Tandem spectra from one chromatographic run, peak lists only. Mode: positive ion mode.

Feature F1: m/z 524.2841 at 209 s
M/Z & norm. int. \\
411.196 & 44.9 \\
395.222 & 54.0 \\
310.143 & 100.0 \\
282.148 & 82.1 \\
266.115 & 39.1 \\
225.122 & 63.7 \\
215.121 & 84.5 \\
181.076 & 52.4 \\
169.054 & 71.5 \\
130.039 & 24.7 \\

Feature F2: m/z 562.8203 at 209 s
M/Z & norm. int. \\
455.262 & 63.1 \\
344.172 & 100.0 \\
342.173 & 50.5 \\
245.112 & 45.9 \\
230.099 & 38.8 \\
229.138 & 55.3 \\
227.087 & 89.2 \\
199.124 & 37.1 \\
199.089 & 64.4 \\
171.128 & 74.7 \\

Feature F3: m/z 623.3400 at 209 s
M/Z & norm. int. \\
558.015 & 33.7 \\
540.004 & 100.0 \\
477.986 & 37.4 \\
475.990 & 21.1 \\
455.984 & 18.2 \\
415.967 & 12.9 \\
413.971 & 13.4 \\
393.964 & 19.9 \\
331.945 & 12.0 \\
229.138 & 15.0 \\

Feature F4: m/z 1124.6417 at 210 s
M/Z & norm. int. \\
1124.637 & 41.6 \\
928.508 & 17.5 \\
927.505 & 48.9 \\
926.502 & 100.0 \\
782.467 & 19.8 \\
781.464 & 41.3 \\
594.324 & 19.9 \\
584.327 & 12.1 \\
583.324 & 36.6 \\
455.261 & 13.3 \\

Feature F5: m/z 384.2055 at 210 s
M/Z & norm. int. \\
302.147 & 8.1 \\
267.121 & 17.1 \\
266.153 & 12.5 \\
229.139 & 15.3 \\
215.123 & 31.7 \\
203.100 & 7.9 \\
169.111 & 8.1 \\
142.062 & 10.9 \\
120.054 & 9.7 \\
70.030 & 100.0 \\

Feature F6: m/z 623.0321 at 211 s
M/Z & norm. int. \\
623.032 & 92.6 \\
558.015 & 33.6 \\
540.004 & 100.0 \\
477.986 & 39.6 \\
475.991 & 22.5 \\
455.983 & 19.1 \\
415.967 & 13.3 \\
413.972 & 13.5 \\
393.964 & 22.1 \\
331.944 & 10.5 \\

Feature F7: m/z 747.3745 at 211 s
M/Z & norm. int. \\
469.241 & 13.8 \\
377.183 & 8.0 \\
376.179 & 30.0 \\
372.185 & 10.1 \\
279.122 & 10.1 \\
262.112 & 9.3 \\
261.109 & 46.8 \\
234.116 & 14.1 \\
233.113 & 100.0 \\
70.030 & 6.8 \\

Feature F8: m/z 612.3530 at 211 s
M/Z & norm. int. \\
584.328 & 26.3 \\
583.322 & 70.3 \\
455.261 & 33.8 \\
344.173 & 89.1 \\
342.173 & 29.8 \\
245.100 & 40.7 \\
227.087 & 54.7 \\
199.125 & 100.0 \\
199.089 & 35.4 \\
171.128 & 58.2 \\

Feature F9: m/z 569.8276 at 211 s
M/Z & norm. int. \\
455.260 & 32.5 \\
360.184 & 37.4 \\
342.174 & 29.8 \\
263.124 & 31.3 \\
245.100 & 73.5 \\
244.114 & 43.0 \\
229.138 & 100.0 \\
213.142 & 33.4 \\
183.129 & 33.4 \\
116.043 & 33.2 \\

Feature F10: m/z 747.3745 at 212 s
M/Z & norm. int. \\
469.242 & 12.3 \\
376.179 & 23.1 \\
372.184 & 8.4 \\
279.123 & 9.7 \\
262.113 & 7.4 \\
261.110 & 42.7 \\
234.116 & 15.9 \\
233.113 & 100.0 \\
86.064 & 8.9 \\
70.030 & 10.9 \\

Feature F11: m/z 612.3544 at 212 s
M/Z & norm. int. \\
583.323 & 61.1 \\
455.262 & 32.8 \\
344.172 & 100.0 \\
342.172 & 34.9 \\
245.100 & 37.2 \\
229.138 & 26.9 \\
227.086 & 59.4 \\
199.125 & 90.4 \\
199.089 & 38.6 \\
171.128 & 65.6 \\

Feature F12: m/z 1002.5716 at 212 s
M/Z & norm. int. \\
1002.568 & 26.0 \\
790.418 & 14.6 \\
628.353 & 13.7 \\
627.351 & 44.6 \\
384.226 & 21.1 \\
383.222 & 100.0 \\
286.164 & 9.9 \\
245.112 & 9.3 \\
229.139 & 30.7 \\
217.116 & 8.5 \\

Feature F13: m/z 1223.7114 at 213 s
M/Z & norm. int. \\
1223.711 & 61.6 \\
928.509 & 17.4 \\
927.505 & 48.9 \\
926.503 & 100.0 \\
881.534 & 29.2 \\
880.534 & 60.2 \\
752.472 & 18.5 \\
584.329 & 19.3 \\
583.325 & 53.4 \\
455.262 & 21.2 \\

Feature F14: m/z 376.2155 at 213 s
M/Z & norm. int. \\
274.093 & 15.3 \\
263.124 & 68.3 \\
231.133 & 29.5 \\
217.117 & 41.5 \\
175.109 & 20.4 \\
174.107 & 100.0 \\
118.038 & 31.4 \\
116.043 & 20.9 \\
106.036 & 31.7 \\
86.064 & 15.3 \\

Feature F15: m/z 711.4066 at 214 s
M/Z & norm. int. \\
583.323 & 33.4 \\
496.309 & 29.2 \\
455.260 & 12.5 \\
397.238 & 23.0 \\
345.175 & 19.5 \\
344.172 & 100.0 \\
298.166 & 13.8 \\
229.102 & 14.0 \\
227.086 & 46.9 \\
199.089 & 22.4 \\

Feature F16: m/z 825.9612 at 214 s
M/Z & norm. int. \\
725.420 & 38.1 \\
583.324 & 42.2 \\
344.173 & 100.0 \\
326.196 & 26.1 \\
296.186 & 21.0 \\
245.101 & 27.5 \\
244.114 & 72.8 \\
230.097 & 36.9 \\
229.139 & 43.1 \\
227.086 & 39.3 \\

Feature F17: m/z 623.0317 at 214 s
M/Z & norm. int. \\
623.032 & 94.2 \\
558.016 & 32.6 \\
540.004 & 100.0 \\
477.986 & 36.3 \\
475.989 & 19.7 \\
455.982 & 17.8 \\
415.966 & 13.1 \\
413.970 & 13.0 \\
393.964 & 18.3 \\
331.944 & 11.1 \\

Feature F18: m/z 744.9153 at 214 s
M/Z & norm. int. \\
437.198 & 50.5 \\
409.202 & 32.7 \\
338.125 & 32.2 \\
326.197 & 19.3 \\
245.098 & 14.6 \\
233.112 & 21.8 \\
229.138 & 100.0 \\
211.125 & 17.4 \\
183.129 & 14.7 \\
169.112 & 55.0 \\

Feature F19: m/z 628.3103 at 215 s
M/Z & norm. int. \\
374.179 & 26.2 \\
303.098 & 36.1 \\
302.114 & 28.6 \\
275.101 & 72.5 \\
274.118 & 38.0 \\
229.138 & 93.6 \\
211.126 & 81.5 \\
183.129 & 100.0 \\
116.042 & 24.5 \\
70.030 & 29.2 \\

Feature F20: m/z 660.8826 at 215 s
M/Z & norm. int. \\
583.323 & 37.1 \\
455.260 & 21.7 \\
395.258 & 21.0 \\
345.175 & 22.8 \\
344.172 & 100.0 \\
296.185 & 41.6 \\
229.102 & 19.6 \\
227.086 & 55.6 \\
199.089 & 35.1 \\
197.109 & 33.5 \\

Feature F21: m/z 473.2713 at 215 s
M/Z & norm. int. \\
360.184 & 47.3 \\
259.130 & 46.1 \\
232.136 & 19.0 \\
231.133 & 100.0 \\
216.124 & 12.7 \\
215.120 & 61.0 \\
215.102 & 55.2 \\
175.110 & 12.9 \\
174.106 & 89.5 \\
118.037 & 30.9 \\

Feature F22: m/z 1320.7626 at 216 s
M/Z & norm. int. \\
1320.762 & 100.0 \\
978.589 & 15.2 \\
977.587 & 28.7 \\
928.505 & 13.6 \\
927.504 & 40.2 \\
926.502 & 94.7 \\
849.531 & 15.2 \\
584.324 & 13.7 \\
583.322 & 27.4 \\
296.184 & 15.2 \\

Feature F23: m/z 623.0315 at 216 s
M/Z & norm. int. \\
623.032 & 93.1 \\
558.016 & 30.7 \\
540.005 & 100.0 \\
477.985 & 39.5 \\
475.990 & 20.1 \\
455.983 & 19.1 \\
415.966 & 11.9 \\
413.971 & 12.4 \\
393.964 & 21.9 \\
331.944 & 10.5 \\

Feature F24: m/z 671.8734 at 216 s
M/Z & norm. int. \\
344.172 & 19.3 \\
310.072 & 100.0 \\
296.185 & 53.9 \\
282.074 & 25.2 \\
244.114 & 21.0 \\
229.138 & 41.8 \\
211.126 & 21.1 \\
197.109 & 52.7 \\
169.112 & 35.4 \\
70.030 & 20.0 \\

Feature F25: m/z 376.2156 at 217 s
M/Z & norm. int. \\
264.128 & 6.1 \\
263.126 & 43.9 \\
231.132 & 24.4 \\
218.118 & 6.0 \\
217.117 & 32.7 \\
175.110 & 16.1 \\
174.106 & 100.0 \\
118.037 & 22.7 \\
106.036 & 30.2 \\
91.023 & 6.4 \\

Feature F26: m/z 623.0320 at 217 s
M/Z & norm. int. \\
623.032 & 92.4 \\
558.016 & 33.9 \\
540.004 & 100.0 \\
477.985 & 37.9 \\
475.990 & 22.5 \\
455.982 & 17.9 \\
415.967 & 13.8 \\
413.971 & 15.0 \\
393.964 & 22.4 \\
331.944 & 11.4 \\

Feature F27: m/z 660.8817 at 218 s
M/Z & norm. int. \\
584.327 & 18.4 \\
583.323 & 47.8 \\
567.211 & 25.0 \\
455.262 & 25.3 \\
344.172 & 37.3 \\
342.172 & 25.9 \\
296.184 & 22.9 \\
245.099 & 100.0 \\
227.086 & 25.4 \\
197.109 & 20.4 \\

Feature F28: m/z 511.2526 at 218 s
M/Z & norm. int. \\
284.098 & 4.5 \\
283.095 & 17.8 \\
256.101 & 16.9 \\
255.098 & 85.7 \\
229.138 & 7.4 \\
228.104 & 18.2 \\
227.101 & 100.0 \\
130.039 & 13.3 \\

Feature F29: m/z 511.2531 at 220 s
M/Z & norm. int. \\
335.141 & 14.3 \\
283.095 & 15.7 \\
268.058 & 16.2 \\
267.074 & 8.0 \\
256.101 & 16.4 \\
255.098 & 77.1 \\
229.138 & 8.2 \\
228.105 & 17.0 \\
227.101 & 100.0 \\
130.039 & 14.7 \\

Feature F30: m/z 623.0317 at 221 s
M/Z & norm. int. \\
623.032 & 96.4 \\
558.015 & 34.0 \\
540.004 & 100.0 \\
477.985 & 37.8 \\
475.990 & 22.2 \\
455.983 & 17.4 \\
415.967 & 14.0 \\
413.971 & 14.4 \\
393.964 & 21.6 \\
331.944 & 12.0 \\

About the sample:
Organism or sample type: Roseomonas sp.
Mass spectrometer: impact HD
Preparation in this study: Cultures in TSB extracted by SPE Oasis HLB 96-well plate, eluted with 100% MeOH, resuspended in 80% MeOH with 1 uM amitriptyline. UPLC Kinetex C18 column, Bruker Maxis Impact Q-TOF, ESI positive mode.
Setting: human skin isolate
Medium: TSB
Material: culture extract of skin isolate
Extract: SPE HLB, 100% MeOH elution
Dataset: Human Skin Microbiome Isolates
